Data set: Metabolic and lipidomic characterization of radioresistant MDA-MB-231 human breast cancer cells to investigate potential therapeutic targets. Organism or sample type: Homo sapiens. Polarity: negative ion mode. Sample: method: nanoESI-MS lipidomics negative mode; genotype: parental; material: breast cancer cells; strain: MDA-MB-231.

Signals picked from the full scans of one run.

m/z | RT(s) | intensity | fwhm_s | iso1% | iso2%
757.4 | 9 | 2.6e3 | 5 | - | -
616.0 | 9 | 5.1e3 | 8 | - | -
509.7 | 9 | 3.5e3 | 4 | - | -
844.4 | 9 | 3.3e3 | 4 | - | -
773.6 | 9 | 3.2e3 | 5 | - | -
746.7 | 9 | 2.5e3 | 3 | - | -
560.1 | 9 | 4.9e3 | 11 | - | -
805.5 | 9 | 4.0e3 | 8 | - | -
776.6 | 9 | 3.8e3 | 4 | 72 | -
1067.4 | 9 | 3.4e3 | 10 | - | -
579.3 | 9 | 3.3e3 | 3 | - | -
833.3 | 9 | 3.1e3 | 9 | - | -
598.2 | 9 | 2.7e3 | 6 | - | -
784.2 | 9 | 4.5e3 | 6 | - | -
577.2 | 9 | 3.1e3 | 7 | - | -
722.6 | 9 | 2.8e3 | 5 | - | -
632.4 | 9 | 2.7e3 | 5 | - | -
791.4 | 9 | 2.6e3 | 6 | - | -
569.1 | 9 | 2.6e3 | 9 | - | -
617.1 | 9 | 3.7e3 | 4 | - | -
1064.7 | 9 | 3.1e3 | 8 | - | -
579.0 | 9 | 2.9e3 | 3 | - | -
890.5 | 9 | 2.8e3 | 4 | - | -
1013.7 | 9 | 2.5e3 | 4 | - | -
1043.6 | 9 | 2.5e3 | 4 | - | -
732.3 | 9 | 2.4e3 | 10 | - | -
747.6 | 10 | 6.5e3 | 2 | - | -
889.8 | 10 | 3.1e3 | 1 | - | -
804.5 | 10 | 3.1e3 | 6 | - | -
804.6 | 10 | 2.8e3 | 2 | - | -
619.1 | 10 | 2.6e3 | 4 | - | -
608.1 | 10 | 6.2e3 | 9 | - | -
609.3 | 10 | 5.0e3 | 1 | - | -
718.6 | 10 | 4.8e3 | 5 | - | -
744.6 | 10 | 2.9e3 | 7 | - | -
812.5 | 10 | 2.8e3 | 3 | 65 | -
747.6 | 10 | 6.4e3 | 2 | 70 | -
533.0 | 10 | 3.9e3 | 8 | - | -
719.6 | 10 | 3.6e3 | 6 | - | -
630.9 | 10 | 3.3e3 | 9 | - | -
